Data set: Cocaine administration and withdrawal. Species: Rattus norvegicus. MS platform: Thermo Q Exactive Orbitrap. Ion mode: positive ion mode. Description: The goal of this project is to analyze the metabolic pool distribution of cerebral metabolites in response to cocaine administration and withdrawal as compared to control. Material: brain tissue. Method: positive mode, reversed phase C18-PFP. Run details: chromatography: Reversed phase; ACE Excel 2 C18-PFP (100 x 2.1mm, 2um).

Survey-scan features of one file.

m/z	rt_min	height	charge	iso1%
311.4	5.53	2.3e4	-	-
493.5	5.53	2.3e4	-	-
146.2	5.53	2.3e4	-	-
172.2	5.53	2.2e4	-	-
168.1	5.53	2.1e4	-	-
346.1	5.53	9.7e4	1	27
180.2	5.53	8.8e4	-	-
351.3	5.53	4.2e4	-	-
897.9	5.53	3.3e4	-	-
482.4	5.53	2.5e4	-	-
722.2	5.53	2.5e4	-	-
683.6	5.53	2.4e4	-	-
682.3	5.53	2.3e4	1	70
878.7	5.53	2.3e4	1	68
600.4	5.53	2.1e4	-	-
642.3	5.54	6.6e4	-	-
104.3	5.54	6.5e4	-	-
496.4	5.54	5.1e4	1	43
103.2	5.54	3.7e4	-	-
356.3	5.54	3.2e4	-	-
512.4	5.54	3.0e4	-	-
420.2	5.54	2.7e4	-	-
468.3	5.54	2.5e4	-	-
312.5	5.54	2.3e4	-	-
428.2	5.54	2.3e4	-	-
686.4	5.54	2.2e4	-	-
315.2	5.55	5.7e4	-	-
331.3	5.55	4.6e4	-	-
192.3	5.55	3.9e4	-	-
341.4	5.55	3.0e4	-	-
202.1	5.55	2.6e4	-	-
314.6	5.56	6.3e4	-	-
330.1	5.56	5.8e4	-	-
336.2	5.56	3.0e4	-	-
380.3	5.56	2.9e4	-	-
413.4	5.56	2.5e4	-	-
338.4	5.56	2.3e4	-	-
476.4	5.56	2.2e4	-	-
685.5	5.56	2.2e4	-	-
447.4	5.56	2.1e4	-	-
379.3	5.56	5.1e4	-	-
612.2	5.56	2.2e4	-	-
647.6	5.56	2.2e4	-	-
677.5	5.57	4.9e4	-	-
645.5	5.57	2.6e4	1	57
622.3	5.57	2.5e4	-	-
487.6	5.57	2.2e4	-	-
317.2	5.58	9.5e4	-	-
300.6	5.58	8.1e4	-	-
316.2	5.58	7.8e4	-	-
325.4	5.58	7.5e4	-	-
638.2	5.58	5.7e4	1	42
502.4	5.58	5.6e4	-	-
678.8	5.58	4.4e4	-	-
303.3	5.58	3.7e4	-	-
641.6	5.58	3.7e4	-	-
615.5	5.58	2.7e4	-	-
544.3	5.58	2.2e4	-	-
694.2	5.58	2.2e4	-	-
568.9	5.58	2.2e4	-	-
377.4	5.58	8.4e4	-	-
309.1	5.58	6.3e4	-	-
355.3	5.58	4.6e4	-	-
318.2	5.58	4.2e4	-	-
319.3	5.58	3.6e4	-	-
583.9	5.58	3.1e4	-	-
692.3	5.58	2.8e4	-	-
693.3	5.58	2.6e4	-	-
658.4	5.58	2.4e4	-	-
368.8	5.59	6.1e4	-	-
606.3	5.60	6.5e4	1	62
422.1	5.60	5.5e4	1	32
269.1	5.60	2.1e4	-	-
296.2	5.61	6.2e4	-	-
335.3	5.61	4.9e4	-	-
301.3	5.61	4.9e4	-	-
333.2	5.61	4.9e4	-	-
427.4	5.61	3.7e4	-	-
297.2	5.61	2.9e4	-	-
288.2	5.61	2.8e4	-	-
364.2	5.61	2.6e4	-	-
535.7	5.61	2.4e4	-	-
351.3	5.61	2.3e4	-	-
279.2	5.61	2.2e4	-	-
880.8	5.61	2.2e4	-	-
471.8	5.61	2.1e4	-	-
643.2	5.61	3.0e4	-	-
168.2	5.61	2.3e4	-	-
656.3	5.62	6.0e4	1	63
271.3	5.62	3.1e4	-	-
96.1	5.63	7.3e4	-	-
456.4	5.63	3.9e4	-	-
501.5	5.63	2.4e4	-	-
465.3	5.63	2.1e4	-	-
329.3	5.63	2.1e4	-	-
256.6	5.64	6.0e4	-	-
398.2	5.64	3.1e4	-	-
346.2	5.65	4.1e4	-	-
642.5	5.66	4.4e4	-	-
567.4	5.66	3.2e4	-	-
464.5	5.66	2.9e4	-	-
564.3	5.66	2.8e4	-	-
641.6	5.66	2.7e4	-	-
490.3	5.66	2.3e4	-	-
375.6	5.66	2.2e4	-	-
855.8	5.66	2.2e4	-	-
562.1	5.66	2.1e4	-	-
749.5	5.66	2.1e4	-	-
342.3	5.67	1.0e5	-	-
732.5	5.67	5.4e4	1	73
343.1	5.67	5.2e4	-	-
709.4	5.67	4.3e4	1	54
355.3	5.67	4.0e4	-	-
563.3	5.67	3.9e4	-	-
680.4	5.67	3.6e4	1	62
760.4	5.67	3.6e4	1	52
341.2	5.67	3.4e4	-	-
655.7	5.67	3.2e4	-	-
691.3	5.67	3.1e4	-	-
751.2	5.67	3.1e4	-	-
687.5	5.67	3.0e4	-	-
299.2	5.67	2.9e4	-	-
846.5	5.67	2.6e4	1	57
479.3	5.67	2.5e4	-	-
340.5	5.67	2.4e4	-	-
480.5	5.67	2.4e4	-	-
529.7	5.67	2.2e4	-	-
708.0	5.67	8.4e4	-	-
336.5	5.67	8.3e4	-	-
345.1	5.67	7.1e4	-	-
352.3	5.67	5.2e4	-	-
354.4	5.67	4.8e4	-	-
325.2	5.67	4.5e4	-	-
690.3	5.67	3.5e4	-	-
714.3	5.67	2.2e4	-	-
552.9	5.67	2.2e4	-	-
718.3	5.68	5.7e4	-	-
331.3	5.68	4.6e4	-	-
322.3	5.69	9.8e4	1	34
327.3	5.69	8.8e4	-	-
282.5	5.69	5.1e4	-	-
305.3	5.69	3.9e4	-	-
356.5	5.69	2.5e4	-	-
662.7	5.69	2.1e4	-	-
233.3	5.69	2.9e4	-	-
589.3	5.71	2.6e4	-	-
576.7	5.71	2.3e4	-	-
357.3	5.72	6.3e4	1	38
366.3	5.72	3.3e4	-	-
737.0	5.72	3.0e4	-	-
367.4	5.72	2.7e4	-	-
360.3	5.72	2.1e4	-	-
517.4	5.72	2.1e4	-	-
337.3	5.72	9.6e4	1	28
734.5	5.72	7.0e4	1	52
315.1	5.72	5.9e4	-	-
878.7	5.72	4.2e4	-	-
303.3	5.72	3.7e4	-	-
298.2	5.72	3.7e4	-	-
339.3	5.72	3.5e4	-	-
615.6	5.72	3.5e4	-	-
707.5	5.72	3.5e4	-	-
593.5	5.72	3.2e4	-	-
880.1	5.72	3.2e4	1	53
616.4	5.72	3.1e4	-	-
719.3	5.72	3.1e4	-	-
613.8	5.72	2.9e4	-	-
335.3	5.72	2.9e4	-	-
618.6	5.72	2.6e4	-	-
516.2	5.72	2.6e4	-	-
782.5	5.72	2.6e4	1	61
617.6	5.72	2.5e4	-	-
502.0	5.72	2.5e4	-	-
643.3	5.72	2.4e4	-	-
365.3	5.72	2.3e4	-	-
368.0	5.72	2.2e4	-	-
754.9	5.72	2.2e4	-	-
297.4	5.72	2.1e4	-	-
584.2	5.72	2.1e4	-	-
353.3	5.73	5.3e4	-	-
882.4	5.73	2.9e4	-	-
547.6	5.73	2.7e4	-	-
871.9	5.74	3.0e4	-	-
548.3	5.74	2.7e4	-	-
256.3	5.74	2.6e4	-	-
155.2	5.75	2.3e4	-	-
141.2	5.75	2.2e4	-	-
538.3	5.75	1.0e5	-	-
361.3	5.76	7.0e4	-	-
372.4	5.76	4.8e4	-	-
389.2	5.76	3.2e4	-	-
780.3	5.76	2.7e4	1	60
390.4	5.76	2.5e4	-	-
192.3	5.77	3.4e4	-	-
720.6	5.77	3.1e4	-	-
605.6	5.77	2.1e4	-	-
539.4	5.77	4.3e4	-	-
308.3	5.77	3.9e4	-	-
440.2	5.77	2.8e4	-	-
537.5	5.77	2.8e4	-	-
145.2	5.78	9.5e4	-	-
191.2	5.78	9.1e4	-	-
114.2	5.78	7.0e4	-	-
160.4	5.78	4.9e4	-	-
330.2	5.78	2.7e4	-	-
268.4	5.78	2.7e4	-	-
95.5	5.78	2.3e4	-	-
315.1	5.79	7.4e4	1	24
305.4	5.79	3.3e4	-	-
217.2	5.79	3.0e4	-	-
363.3	5.79	2.5e4	-	-
283.5	5.79	2.4e4	-	-
324.2	5.79	2.1e4	-	-
96.1	5.80	6.9e4	-	-
283.0	5.80	4.7e4	-	-
566.4	5.80	2.7e4	1	55
332.1	5.81	4.6e4	1	32
809.1	5.81	2.5e4	-	-
797.8	5.82	2.5e4	-	-
282.3	5.83	3.4e4	-	-
85.2	5.83	2.3e4	-	-
582.3	5.84	7.2e4	1	50
288.6	5.84	5.1e4	-	-
408.4	5.84	4.4e4	-	-
405.4	5.84	2.9e4	-	-
157.2	5.84	2.8e4	-	-
901.6	5.84	2.7e4	-	-
923.6	5.84	2.7e4	-	-
269.0	5.84	2.6e4	-	-
551.4	5.84	2.5e4	-	-
581.4	5.84	2.3e4	-	-
650.6	5.84	2.1e4	-	-
376.2	5.85	6.6e4	-	-
610.3	5.85	6.0e4	-	-
607.7	5.85	5.4e4	-	-
758.4	5.85	4.6e4	1	74
591.3	5.85	4.5e4	-	-
613.6	5.85	4.4e4	-	-
598.4	5.85	4.0e4	-	-
600.5	5.85	3.8e4	-	-
284.4	5.85	3.7e4	-	-
881.8	5.85	3.6e4	-	-
631.5	5.85	3.0e4	-	-
239.2	5.85	3.0e4	-	-
809.7	5.85	2.9e4	-	-
634.3	5.85	2.6e4	1	66
604.5	5.85	2.5e4	-	-
596.3	5.85	2.5e4	-	-
766.4	5.85	2.4e4	1	56
880.9	5.85	2.4e4	-	-
461.4	5.85	2.3e4	-	-
365.2	5.85	2.2e4	-	-
556.4	5.85	2.2e4	-	-
855.4	5.85	2.2e4	-	-
416.8	5.86	8.1e4	-	-
815.8	5.86	7.9e4	1	64
415.1	5.86	7.3e4	-	-
793.3	5.86	5.2e4	1	44
171.2	5.86	2.9e4	-	-
329.4	5.86	2.9e4	-	-
792.6	5.86	2.8e4	-	-
744.2	5.86	2.5e4	-	-
682.5	5.86	2.4e4	1	69
172.2	5.86	2.3e4	-	-
409.3	5.86	2.2e4	-	-
680.3	5.86	2.2e4	-	-
608.4	5.87	9.1e4	-	-
95.9	5.87	3.7e4	-	-
397.2	5.87	2.6e4	-	-
368.6	5.88	4.2e4	-	-
492.6	5.88	3.2e4	-	-
614.5	5.88	2.9e4	-	-
715.7	5.88	2.6e4	-	-
371.2	5.89	7.0e4	-	-
903.8	5.89	5.7e4	1	77
609.4	5.89	5.6e4	-	-
449.7	5.89	5.3e4	-	-
877.7	5.89	5.1e4	-	-
619.7	5.89	4.9e4	-	-
620.6	5.89	3.8e4	-	-
642.3	5.89	3.8e4	-	-
615.4	5.89	3.6e4	-	-
621.4	5.89	3.6e4	1	54
780.5	5.89	3.5e4	-	-
757.9	5.89	3.4e4	-	-
802.9	5.89	3.0e4	-	-
883.5	5.89	2.7e4	-	-
623.3	5.89	2.7e4	-	-
493.2	5.89	2.5e4	-	-
797.7	5.89	2.3e4	-	-
367.4	5.89	2.2e4	-	-
885.9	5.89	2.2e4	-	-
822.5	5.89	2.1e4	-	-
636.4	5.89	2.1e4	-	-
390.5	5.89	5.6e4	-	-
637.6	5.89	4.3e4	1	64
631.7	5.89	3.7e4	-	-
648.8	5.89	2.9e4	-	-
492.1	5.89	2.9e4	-	-
782.6	5.89	2.8e4	-	-
373.1	5.89	2.6e4	-	-
136.2	5.89	2.5e4	-	-
612.4	5.89	2.5e4	-	-
976.5	5.89	2.4e4	-	-
493.6	5.89	2.2e4	-	-
602.7	5.89	2.2e4	-	-
393.4	5.90	8.1e4	-	-
387.4	5.90	6.0e4	-	-
750.8	5.90	2.6e4	1	75
359.2	5.91	8.0e4	1	26
737.8	5.91	4.4e4	-	-
741.2	5.91	2.1e4	-	-
184.5	5.92	2.2e4	-	-
95.4	5.93	2.5e4	-	-
288.5	5.94	5.2e4	-	-
256.9	5.96	5.6e4	-	-
274.3	5.96	4.1e4	-	-
200.2	5.96	3.7e4	-	-
368.8	5.96	2.9e4	-	-
602.4	5.96	2.2e4	-	-
453.2	5.97	6.0e4	-	-
825.7	5.98	6.4e4	-	-
440.2	5.98	5.3e4	1	30
459.3	5.98	5.0e4	-	-
528.5	5.98	5.0e4	-	-
882.0	5.98	4.1e4	-	-
485.3	5.98	3.5e4	-	-
510.1	5.98	3.4e4	1	50
864.3	5.98	2.3e4	-	-
888.7	5.98	2.2e4	-	-
826.5	5.99	1.1e5	1	42
934.8	5.99	7.5e4	-	-
153.2	5.99	7.5e4	-	-
681.0	5.99	5.3e4	1	62
948.3	5.99	5.3e4	-	-
801.2	5.99	5.3e4	-	-
942.7	5.99	5.2e4	-	-
674.5	5.99	5.1e4	-	-
891.0	5.99	4.6e4	1	50
611.4	5.99	3.9e4	-	-
618.8	5.99	3.9e4	-	-
484.2	5.99	3.7e4	-	-
266.0	5.99	3.5e4	-	-
875.5	5.99	3.3e4	-	-
848.5	5.99	2.4e4	-	-
852.8	5.99	2.4e4	1	73
703.0	5.99	2.2e4	-	-
947.9	5.99	9.8e4	1	70
946.2	5.99	9.6e4	-	-
409.2	5.99	8.9e4	-	-
742.4	5.99	8.1e4	1	53
945.4	5.99	7.2e4	-	-
603.4	5.99	6.9e4	-	-
681.4	5.99	5.4e4	1	62
686.8	5.99	4.9e4	-	-
893.2	5.99	4.5e4	1	43
784.6	5.99	4.4e4	-	-
750.7	5.99	4.3e4	-	-
799.8	5.99	3.8e4	-	-
710.5	5.99	3.8e4	-	-
944.1	5.99	3.7e4	-	-
497.5	5.99	3.6e4	-	-
885.1	5.99	3.3e4	-	-
867.8	5.99	3.1e4	-	-
796.5	5.99	2.9e4	-	-
880.8	5.99	2.8e4	-	-
880.0	5.99	2.8e4	-	-
723.8	5.99	2.7e4	-	-
928.4	5.99	2.4e4	-	-
634.6	5.99	2.4e4	-	-
866.4	5.99	2.1e4	-	-
900.6	6.00	1.0e5	1	51
495.6	6.00	9.6e4	-	-
427.0	6.00	9.1e4	-	-
896.3	6.00	8.8e4	-	-
438.3	6.00	8.6e4	-	-
801.7	6.00	7.2e4	-	-
428.6	6.00	7.2e4	-	-
429.7	6.00	5.5e4	-	-
689.4	6.00	4.2e4	-	-
605.2	6.00	4.1e4	-	-
890.6	6.00	3.8e4	-	-
408.3	6.00	3.8e4	-	-
698.0	6.00	3.3e4	-	-
941.3	6.00	3.2e4	-	-
422.9	6.00	3.1e4	-	-
797.2	6.00	3.1e4	-	-
859.4	6.00	3.0e4	-	-
512.0	6.00	2.9e4	-	-
535.3	6.00	2.9e4	-	-
755.4	6.00	2.7e4	-	-
752.6	6.00	2.7e4	-	-
857.3	6.00	2.4e4	-	-
799.3	6.00	2.3e4	-	-
679.2	6.00	2.2e4	-	-
919.1	6.00	2.2e4	1	80
601.5	6.00	2.1e4	-	-
692.1	6.01	1.0e5	1	53
687.4	6.01	7.0e4	-	-
693.9	6.01	6.6e4	1	51
